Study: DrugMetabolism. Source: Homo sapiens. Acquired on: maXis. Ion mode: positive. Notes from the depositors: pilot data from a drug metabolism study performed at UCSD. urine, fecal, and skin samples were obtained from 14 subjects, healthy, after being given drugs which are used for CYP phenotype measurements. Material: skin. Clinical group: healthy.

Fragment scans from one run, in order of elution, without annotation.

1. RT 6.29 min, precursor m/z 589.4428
117.0881 100
115.1088 61
175.1323 54
173.1516 39
233.1743 30
101.0919 11
291.2167 10
115.0717 8
116.1101 6
349.2601 6
231.1962 6
118.0912 6
174.1575 5
176.1359 4
166.1256 4
586.0493 4
99.0761 4
234.1765 4
137.1040 4
157.1214 4
159.1374 4
407.3003 3

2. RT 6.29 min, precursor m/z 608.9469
115.1090 100
214.1545 100
173.1501 95
185.1335 60
423.3615 46
606.4633 46
605.4896 43
605.4436 41
219.1738 36
608.9461 34
424.3586 29
243.1954 27
593.4916 25
272.1986 23
337.1000 22
231.1970 21
603.6385 21
607.4044 20
121.0969 20
137.1082 20
301.2135 20
600.4300 20

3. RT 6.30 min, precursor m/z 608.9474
173.1524 100
214.1544 67
115.1088 57
185.1342 54
423.3666 53
117.0861 32
608.9486 31
233.1763 30
600.4266 25
243.1713 21
313.2842 20
231.1927 19
445.3316 18
605.4274 18
607.3621 18
606.4418 17
279.2384 16
81.0258 16
424.3593 15
601.4371 15
272.1963 14
605.4763 14

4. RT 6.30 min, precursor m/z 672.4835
669.5213 100
670.5283 70
137.1033 47
215.1532 33
108.0821 32
175.1311 31
411.3625 27
117.0871 21
99.0812 15
505.3323 15
195.1536 14
339.2303 14
621.4130 14
507.4147 14
447.2997 14
291.2103 13
195.8039 13
307.1897 11
244.1668 11
302.7079 11
87.0400 10
506.3410 10

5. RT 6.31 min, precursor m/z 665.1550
117.0883 100
108.0827 65
175.1314 62
137.1031 46
663.4980 45
663.4600 43
233.1751 40
99.0768 40
87.0403 32
166.1255 29
115.0737 25
157.1222 21
234.1704 16
204.1544 15
309.2288 14
495.2707 14
79.0666 13
291.2129 13
662.4697 13
176.1359 13
117.0620 12
118.0945 12

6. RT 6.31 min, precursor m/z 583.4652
395.3746 100
558.0124 41
123.1115 20
117.0880 18
264.0356 18
580.4470 17
252.2442 17
429.1004 16
413.3795 15
205.1914 15
217.1488 15
93.0682 13
448.1509 13
396.3744 13
343.2911 12
281.1557 12
394.3419 11
408.3764 11
141.1240 11
153.0491 11
168.0748 11
423.3627 11

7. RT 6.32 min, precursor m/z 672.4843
669.5253 100
670.5194 100
175.1327 53
108.0830 45
117.0881 38
507.4153 34
137.1075 29
195.1489 22
339.2285 21
157.0981 21
99.0758 21
389.2444 21
233.1757 20
611.4161 20
633.4439 17
447.2880 17
206.1379 16
215.1688 16
253.8524 16
215.1455 16
340.2330 15
81.0276 14

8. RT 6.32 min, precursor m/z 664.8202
175.1327 100
117.0885 56
108.0829 51
166.1266 42
291.2119 35
607.3923 29
661.4667 26
233.1756 26
662.4799 26
495.2620 26
115.0741 23
195.1460 23
661.4274 21
662.3561 21
339.2275 18
661.3854 18
425.3159 17
137.1025 17
407.3017 15
116.0792 14
349.2654 14
541.4088 14

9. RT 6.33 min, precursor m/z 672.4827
670.5238 100
669.5269 98
117.0869 63
137.1058 52
108.0837 50
507.4125 38
195.1467 36
166.1278 30
669.4531 29
81.0248 25
339.2318 25
273.1879 24
175.1274 23
186.1227 23
115.0711 23
448.2989 23
233.1763 20
157.1222 17
411.3510 17
215.1423 16
563.3998 16
262.1946 15

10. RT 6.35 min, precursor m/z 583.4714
423.3627 100
424.3638 44
558.0195 14
425.3693 9
411.3685 6
581.4343 6
219.1670 5
581.4825 4
412.3772 4
581.3582 4
259.2088 4
161.1235 4
205.1943 4
423.2764 4
395.3639 4
125.0871 3
299.3002 3
411.4025 3
173.1330 3
241.0793 3
289.1754 3
327.2722 3

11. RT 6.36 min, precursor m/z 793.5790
117.0878 100
233.1745 79
175.1307 73
108.0833 48
137.1054 43
157.1186 42
291.2170 39
166.1251 35
262.1953 33
204.1532 31
115.0724 28
99.0765 26
101.0934 23
234.1786 22
271.2025 19
425.3075 19
367.2677 15
791.5376 14
195.1487 13
118.0877 11
176.1375 10
599.4299 10

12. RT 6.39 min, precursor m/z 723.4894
663.4542 100
664.4564 45
607.3912 44
551.3275 35
495.2649 26
608.3964 20
685.4338 20
439.2061 13
665.4618 12
552.3321 12
496.2716 9
609.3979 7
686.4359 5
383.1440 5
440.2065 4
117.0870 3
327.0791 3
553.3383 3

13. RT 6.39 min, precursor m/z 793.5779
233.1728 100
175.1326 49
117.0855 48
137.1041 45
291.2184 39
108.0826 38
157.1223 33
204.1519 28
262.1947 26
166.1272 23
99.0776 21
367.2720 21
425.3134 19
159.1353 18
320.2370 18
87.0397 15
349.2561 15
101.0907 14
115.0739 13
793.5746 11
195.1492 11
483.3554 10

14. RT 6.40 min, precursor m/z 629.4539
173.1530 100
115.1074 99
214.1536 98
81.0257 54
185.1330 54
243.1757 51
231.1952 39
117.0879 34
627.4731 25
175.1312 17
174.1578 15
429.2762 15
99.0754 13
233.1762 13
272.2013 13
289.2380 13
446.3248 12
369.2622 11
232.1909 10
215.1603 10
619.4441 10
159.1382 10

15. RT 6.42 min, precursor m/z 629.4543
214.1547 100
173.1520 98
185.1328 74
115.1090 63
243.1745 52
117.0877 46
81.0264 39
231.1940 37
272.1972 27
175.1308 24
101.0919 18
174.1555 16
301.2189 16
233.1764 14
429.2841 13
627.4806 11
289.2311 11
301.7213 11
272.6988 10
116.1116 10
371.2346 10
487.3218 10

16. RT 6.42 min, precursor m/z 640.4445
640.4452 100
637.4996 2
638.6075 2
638.4745 2
637.9618 2
173.1539 2
559.4183 1
185.1321 1
411.3591 1
283.2624 1
243.1735 1
289.2375 1
117.0908 1
412.3593 1
214.1526 1
337.1065 1
618.4540 1
272.1955 1
560.4291 1
175.1307 1
171.0190 1
301.2138 1

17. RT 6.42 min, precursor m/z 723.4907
663.4532 100
664.4566 46
607.3922 39
551.3282 31
685.4355 19
495.2625 17
608.3943 14
665.4608 13
552.3338 8
439.2003 6
686.4348 6
383.1394 5
496.2682 4
609.3962 4
108.0822 2
666.4603 2
497.2706 2

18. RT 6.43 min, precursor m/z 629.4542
173.1519 100
214.1543 100
115.1078 86
185.1326 67
243.1766 46
81.0269 38
117.0882 34
231.1953 27
175.1326 20
233.1743 19
272.1974 18
429.2839 16
301.2169 12
289.2357 12
174.1522 12
101.0930 10
627.4730 10
371.2396 8
115.0729 8
601.4197 6
272.7008 6
369.2604 6

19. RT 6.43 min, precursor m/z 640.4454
640.4456 100
637.9648 2
638.4751 1
185.1327 1
214.1582 1
173.1530 1
243.1734 1
115.1080 1
231.1942 1
283.2606 1
638.6084 1
272.1997 1
559.4128 1
637.4833 1
175.1319 1

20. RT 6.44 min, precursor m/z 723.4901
663.4523 100
607.3905 43
664.4578 43
551.3281 38
685.4349 22
608.3940 19
495.2650 18
552.3333 11
665.4575 9
686.4344 8
496.2736 6
439.2017 6
383.1445 5
609.3960 4
175.1341 4
640.9527 3
440.2072 2
497.2741 2

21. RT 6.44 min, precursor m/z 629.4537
173.1522 100
214.1551 95
115.1088 71
185.1326 63
243.1749 48
81.0259 44
117.0868 32
231.1946 31
627.4797 27
175.1309 19
233.1740 16
272.1973 16
174.1553 13
301.2173 11
429.2821 10
369.2630 10
289.2365 8
249.2065 7
101.0922 7
487.3333 7
232.1936 6
347.2798 6

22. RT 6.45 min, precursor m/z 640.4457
640.4448 100
638.4727 2
214.1523 2
173.1532 1
185.1332 1
637.9688 1
81.0250 1
117.0877 1
243.1727 1
231.1962 1
637.5096 1
272.6994 1
637.5425 1
272.1960 1
115.1085 1
638.6188 1

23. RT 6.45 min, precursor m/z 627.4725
173.1525 100
214.1543 76
115.1081 67
627.4800 59
185.1315 47
624.0353 46
243.1740 35
81.0260 35
272.1992 30
117.0867 29
175.1318 27
231.1956 21
289.2369 19
101.0924 18
233.1754 16
371.2376 16
174.1550 15
543.3855 12
625.0510 9
427.3043 9
369.2630 8
407.3032 8

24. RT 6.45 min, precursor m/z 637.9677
637.9587 100
214.1523 87
301.2196 62
185.1335 54
173.1526 53
115.1051 53
635.4651 50
272.1996 40
243.1845 36
81.0278 29
559.4100 28
231.1971 27
186.1219 25
330.2414 22
471.3429 22
191.1084 22
634.5102 20
173.0895 19
617.4497 19
634.4845 19

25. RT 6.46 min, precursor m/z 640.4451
640.4453 100
638.4667 3
637.9679 3
173.1548 2
214.1539 2
115.1078 1
638.6120 1
637.5073 1
243.1724 1
185.1337 1
471.3300 1
231.1951 1
272.6956 1
638.5378 1
272.1988 1

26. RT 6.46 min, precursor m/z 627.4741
173.1510 100
627.4760 89
115.1087 78
214.1543 70
117.0880 47
624.0312 45
185.1337 44
231.1941 40
81.0264 37
243.1759 29
272.1958 21
175.1339 21
429.2805 15
371.2393 10
174.1549 9
311.2190 9
99.0756 8
233.1784 8
387.2729 8
116.1121 7
487.3292 7
430.2864 7

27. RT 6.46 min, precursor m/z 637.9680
637.9662 100
471.3332 99
173.1502 96
214.1534 69
185.1365 59
231.1910 59
243.1771 56
115.1103 51
301.2162 50
635.4716 45
311.2911 41
117.0877 34
423.3684 33
272.1977 30
199.1665 29
634.4514 27
283.2649 26
429.3194 25
472.3367 24
553.3945 21
236.1673 19
241.1029 19

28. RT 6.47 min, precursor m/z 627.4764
624.0334 100
173.1530 96
214.1540 93
627.4797 88
115.1078 65
185.1349 51
243.1757 48
117.0871 39
81.0244 39
231.1926 30
272.1982 25
101.0909 19
369.2604 16
625.0309 16
272.6961 14
175.1308 13
116.1133 13
429.2785 12
174.1542 10
291.2162 10
330.2381 10
542.0201 10

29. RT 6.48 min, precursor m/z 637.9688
173.1531 100
637.9706 83
185.1310 71
115.1091 66
471.3307 62
243.1783 57
429.3135 50
214.1536 44
634.4830 38
635.5106 37
283.2628 35
175.1323 33
281.2490 33
629.4594 30
330.2454 30
99.0747 28
272.6985 25
231.1974 25
429.2768 25
635.4266 24
206.2041 24
423.3581 24

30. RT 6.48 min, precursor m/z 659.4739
551.3337 100
607.3945 67
495.2679 60
115.1089 39
412.3691 26
496.2652 23
117.0906 19
657.4971 19
552.3334 18
115.0723 16
101.0901 16
243.1668 16
463.3430 15
173.1557 14
185.1255 13
233.1755 13
608.3891 13
289.2378 12
99.0756 12
407.3015 11
147.1060 11
411.3588 11

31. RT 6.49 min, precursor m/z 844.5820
844.5859 100
842.6693 11
841.6212 11
841.5504 9
365.1373 7
842.6058 7
337.2386 5
117.0872 5
179.0680 5
259.8072 4
841.6853 4
195.1454 4
840.6473 4
175.1387 4
331.2238 4
349.2403 4
798.2090 4
177.1168 3
252.1713 3
499.3576 3
527.4357 3
820.9429 3

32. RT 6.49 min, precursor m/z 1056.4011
1056.3934 100
1052.7610 14
622.0375 13
812.5778 13
326.1693 12
640.4397 12
265.2552 11
577.3309 11
355.2893 10
296.1094 9
351.2365 9
593.4495 9
229.0179 9
415.2615 9
739.4987 9
1053.7668 9
497.2635 8
972.9726 8
1054.6973 8
281.1208 8
445.3061 8
1054.5394 8

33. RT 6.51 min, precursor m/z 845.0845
845.0822 100
841.5850 11
842.1259 9
842.6090 8
841.1166 6
737.4991 5
186.1241 5
360.2400 5
843.1210 4
841.6462 4
133.0840 4
283.0667 4
331.2148 4
447.3055 4
837.6130 4
233.1935 4
372.1058 4
365.1220 4
836.5921 4
331.7185 4
448.3022 4
500.3413 4

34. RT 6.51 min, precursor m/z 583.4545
583.4528 100
558.0085 7
581.2939 4
563.5335 4
559.0240 3
125.0904 3
581.5001 3
325.2589 3
280.2555 3
580.4201 3
581.5549 2
475.9884 2
563.3549 2
149.0929 2
557.9572 2
134.0861 2
282.2843 2
207.1709 2
234.1479 2
327.3083 2
412.3587 2
499.2811 2

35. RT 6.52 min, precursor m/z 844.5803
844.5828 100
841.6143 11
842.5942 8
273.1885 6
842.1042 5
841.1029 4
117.0852 4
447.2878 4
175.1381 3
215.1671 3
841.5656 3
841.4798 3
186.1233 3
563.3673 3
843.0684 3
165.0874 3
244.1799 3
360.2694 3
233.1763 3
503.3342 3
499.3492 2
211.0021 2

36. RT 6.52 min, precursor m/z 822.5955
175.1299 100
233.1725 48
117.0892 47
262.1957 44
108.0839 33
291.2136 29
204.1502 29
115.0730 28
157.1191 28
137.1040 25
99.0766 17
425.3200 16
231.1625 15
101.0950 14
159.1351 14
819.5799 13
118.0959 12
173.1523 12
224.1656 12
83.0801 11
601.3308 11
115.1086 10

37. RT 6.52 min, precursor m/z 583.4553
583.4541 100
558.0018 8
329.2698 6
581.4373 5
581.4741 4
207.1703 4
415.0437 4
580.4681 4
580.5371 4
343.3111 4
281.2411 3
285.2835 3
262.2629 3
579.7089 3
233.1761 3
81.0659 3
99.0388 3
295.1908 3
389.2407 3
180.0797 3
206.1212 3
313.1192 3

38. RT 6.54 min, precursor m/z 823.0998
117.0870 100
175.1312 95
233.1755 82
262.1949 74
166.1266 55
204.1532 52
291.2152 39
137.1060 33
157.1215 30
349.2580 29
87.0395 23
108.0811 21
234.1780 20
821.5330 19
115.0692 18
99.0766 17
483.3445 16
145.1069 16
215.1639 15
116.0782 15
159.1347 14
289.2000 13

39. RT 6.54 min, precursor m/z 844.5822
844.5816 100
842.6082 8
842.0988 6
841.6364 3
447.2944 3
842.5523 3
389.2708 3
371.0995 3
622.4182 2
186.1234 2
175.1355 2
531.4267 2
115.0732 2
233.1725 2
328.9879 2
835.6541 2
99.0774 2
737.4908 1
321.1826 1
842.8908 1
513.2860 1
563.3784 1

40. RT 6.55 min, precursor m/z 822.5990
175.1321 100
117.0886 77
233.1753 72
262.1965 56
204.1505 55
101.0917 53
99.0752 48
166.1261 38
137.1041 34
108.0816 32
425.3105 30
291.2121 26
87.0390 25
115.0722 23
157.1219 23
483.3501 22
224.1652 21
234.1751 20
195.1475 20
349.2579 15
200.1235 13
231.1532 13

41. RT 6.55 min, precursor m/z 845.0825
845.0823 100
842.6077 9
842.1016 4
843.1121 3
273.1821 3
563.3645 2
841.6302 2
842.6777 2
505.3316 2
117.0882 2
679.4647 2
116.9668 2
137.1032 2
764.5978 2
841.5773 2
738.5073 2
786.5657 2
332.2354 2
680.5060 2
337.1098 1
389.2578 1
564.3875 1

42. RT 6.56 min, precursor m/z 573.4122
573.4130 100
571.0575 4
345.2016 2
571.3871 2
337.1038 2
570.7234 2
571.4280 1
570.4141 1
285.2477 1
532.1851 1
491.1015 1
81.0255 1
295.1109 1
97.0596 1
313.2364 1
155.1398 1
407.2825 1
201.1609 1
250.0508 1
199.0974 1
199.1206 1
365.1290 1

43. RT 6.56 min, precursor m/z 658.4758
173.1511 100
243.1749 81
214.1541 73
115.1082 67
233.1736 57
185.1366 41
81.0253 40
117.0898 34
231.1953 34
545.3672 23
175.1300 20
330.2387 20
272.1949 19
99.0768 18
429.2772 17
301.7173 17
347.2824 16
655.5066 15
371.2440 13
330.7359 12
369.2669 12
301.2283 11

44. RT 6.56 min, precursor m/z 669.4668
669.4656 100
666.5406 4
667.4823 3
175.1328 3
117.0876 3
667.5488 3
243.1765 2
185.1316 2
339.2288 2
666.9905 2
272.1975 2
214.1539 2
115.1086 2
411.3639 1
108.0820 1
365.1524 1
99.0760 1
307.2507 1
283.2634 1
273.1764 1
118.0959 1
233.1712 1

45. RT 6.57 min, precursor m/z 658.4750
173.1527 100
214.1546 82
115.1083 66
243.1761 57
81.0260 53
185.1328 46
231.1940 36
272.1969 26
117.0870 25
174.1546 17
101.0923 15
175.1313 14
371.2390 14
233.1705 14
411.3655 12
215.1593 11
289.2367 11
429.2822 10
485.3589 10
369.2637 9
301.2167 9
232.2000 9

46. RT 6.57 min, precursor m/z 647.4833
117.0875 100
175.1316 52
115.1085 52
233.1728 44
173.1528 42
337.1050 34
291.2156 26
231.1926 12
174.1422 12
645.4639 10
115.0718 9
349.2660 8
159.1350 8
118.0953 8
99.0781 7
157.1163 6
145.1223 5
102.1000 5
203.1628 5
87.0398 5
101.0925 4
337.2050 4

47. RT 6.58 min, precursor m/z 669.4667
669.4661 100
667.4921 5
666.9952 2
115.1102 2
173.1521 2
339.2278 2
117.0892 2
667.5491 2
233.1710 2
108.0837 1
507.4215 1
137.0991 1
214.1577 1
243.1737 1
658.4734 1
302.7094 1
169.1240 1
666.6533 1
224.1642 1
663.1255 1
666.8870 1
166.1280 1

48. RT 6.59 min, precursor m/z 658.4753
214.1549 100
173.1520 82
115.1086 77
185.1330 65
81.0271 45
243.1766 39
272.1965 31
117.0874 30
231.1968 30
233.1749 18
301.2208 17
101.0915 14
175.1309 13
601.4341 9
371.2439 9
347.2790 8
174.1544 8
232.1941 8
429.2823 8
272.6989 8
116.1111 7
118.0907 7

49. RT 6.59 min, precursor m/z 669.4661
669.4645 100
666.9892 3
667.5019 3
173.1527 2
185.1339 2
81.0262 2
272.1972 1
117.0862 1
115.1069 1
272.6995 1
214.1558 1
243.1750 1
658.4799 1
166.1259 1
108.0802 1
411.3631 1
507.4114 1
447.2965 1
339.2383 1
115.0710 1
233.1772 1
340.2319 1

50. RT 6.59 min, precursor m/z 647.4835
117.0877 100
115.1086 69
175.1322 54
173.1513 46
233.1743 35
337.1046 29
174.1543 16
115.0748 16
101.0904 13
291.2171 9
116.1122 8
99.0768 7
108.0805 7
407.3026 7
176.1351 7
231.1952 7
118.0935 7
203.1633 7
234.1788 5
350.2660 5
97.0965 5
465.3474 5

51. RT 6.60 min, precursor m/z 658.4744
173.1525 100
214.1547 86
115.1085 80
81.0262 58
243.1751 51
185.1335 47
117.0867 43
231.1943 35
272.1967 26
175.1306 20
233.1733 18
429.2810 18
272.6978 15
174.1566 13
487.3212 12
289.2373 10
232.1998 10
301.7207 8
607.3943 7
244.1776 7
301.2177 7
116.1112 7

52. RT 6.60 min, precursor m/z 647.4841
115.1082 100
117.0876 97
175.1309 97
173.1518 76
233.1716 40
337.1017 25
291.2176 21
176.1341 13
231.1951 12
174.1506 12
101.0923 10
115.0719 9
99.0733 9
145.1217 9
349.2580 7
292.2199 6
203.1639 6
234.1784 6
159.1387 6
118.0910 5
157.1184 5
195.1476 5

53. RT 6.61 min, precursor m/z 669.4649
669.4655 100
666.9833 3
667.4914 3
173.1532 2
214.1587 2
243.1781 2
667.5437 2
185.1344 1
339.2264 1
115.1067 1
231.2002 1
117.0860 1
272.1971 1
666.5375 1
99.0761 1
157.1212 1
233.1721 1
508.4099 1

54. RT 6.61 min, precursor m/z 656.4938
115.1078 100
173.1518 82
214.1536 71
185.1346 60
243.1751 51
231.1959 50
81.0261 40
272.1953 26
175.1331 23
117.0874 22
233.1743 17
429.2903 16
101.0940 14
485.3441 14
291.2119 12
371.2466 12
653.5386 11
427.3020 10
543.3880 9
445.3120 9
99.0745 8
191.1609 8

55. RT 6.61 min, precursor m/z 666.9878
666.9911 100
214.1563 80
495.2654 78
663.4568 77
243.1759 76
552.3295 74
175.1307 63
115.1083 58
664.4573 56
185.1333 54
173.1519 50
233.1722 44
663.5187 44
117.0874 43
301.2141 41
272.2023 37
663.5556 34
101.0928 33
658.9657 32
289.2408 28
253.1859 28
651.5171 28

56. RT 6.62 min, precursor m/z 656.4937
173.1527 100
214.1550 99
115.1074 71
185.1327 58
243.1756 56
81.0260 53
231.1971 36
117.0870 34
272.1953 22
101.0923 15
301.2192 14
233.1731 13
175.1304 13
289.2408 12
174.1550 11
487.3230 11
429.2844 10
115.0726 9
371.2414 9
427.3110 8
369.2587 8
347.2799 8

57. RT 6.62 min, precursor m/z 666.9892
666.9802 100
115.1080 87
117.0887 77
173.1530 58
663.4612 55
243.1792 52
185.1337 48
272.1935 48
439.2000 47
551.3362 43
507.4170 42
607.3884 42
665.4688 35
99.0777 34
664.4567 33
231.1991 32
108.0825 27
664.5139 27
175.1321 25
339.2346 24
658.9794 21
495.2635 20

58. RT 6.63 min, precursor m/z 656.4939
214.1541 100
173.1524 92
115.1083 79
185.1324 52
243.1766 44
81.0260 36
231.1958 30
117.0877 29
272.1961 27
233.1731 19
175.1324 16
101.0929 13
174.1553 13
301.2188 12
371.2410 9
429.2850 9
289.2337 8
427.3061 7
232.1994 7
330.2396 7
543.3802 7
115.0734 6

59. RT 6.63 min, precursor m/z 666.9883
214.1559 100
666.9915 90
173.1535 68
115.1106 67
243.1773 63
495.2717 62
185.1318 61
663.4678 48
551.3266 43
664.4631 40
607.3923 40
339.2246 34
665.4787 34
231.1959 34
608.3965 32
429.2849 30
117.0879 29
658.9708 28
272.2026 26
507.4305 24
552.3248 24
663.5197 22

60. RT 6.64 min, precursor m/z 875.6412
875.6425 100
873.5959 16
874.0958 10
873.0970 5
871.5770 4
872.5972 4
871.6816 3
872.6661 3
215.1422 3
217.1083 3
159.1333 2
669.4666 2
227.2126 2
669.9620 2
872.5000 2
227.1780 2
228.2032 2
373.2673 2
497.1866 2
231.1324 2
167.0559 2
148.1032 1

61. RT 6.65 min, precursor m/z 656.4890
173.1524 100
214.1542 69
115.1078 59
185.1329 49
243.1773 32
117.0884 30
231.1960 28
81.0253 27
272.1989 21
429.2841 13
175.1293 11
233.1758 11
487.3261 11
272.6969 11
116.1109 10
371.2322 9
101.0940 8
311.2172 8
445.3083 8
503.3667 8
174.1566 6
273.2035 6

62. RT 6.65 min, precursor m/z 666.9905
666.9933 100
663.4543 68
607.3928 61
214.1545 57
173.1512 55
117.0889 52
108.0814 45
551.3228 41
495.2707 40
608.3892 38
272.1964 32
175.1303 30
664.4460 29
243.1748 27
665.4564 25
664.5143 25
650.6165 24
429.2753 23
273.1931 22
215.0405 22
552.3272 21
658.9688 20

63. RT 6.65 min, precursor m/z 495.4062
495.4044 100
487.8243 10
166.9787 9
336.8136 9
189.0099 8
258.2431 8
413.3736 7
295.0587 7
379.1688 7
489.8700 7
97.0584 7
256.2152 7
343.1135 7
153.0021 6
161.0862 6
303.0603 6
264.2650 6
311.1859 6
413.9939 6
493.4065 6
366.2359 6
381.8038 6
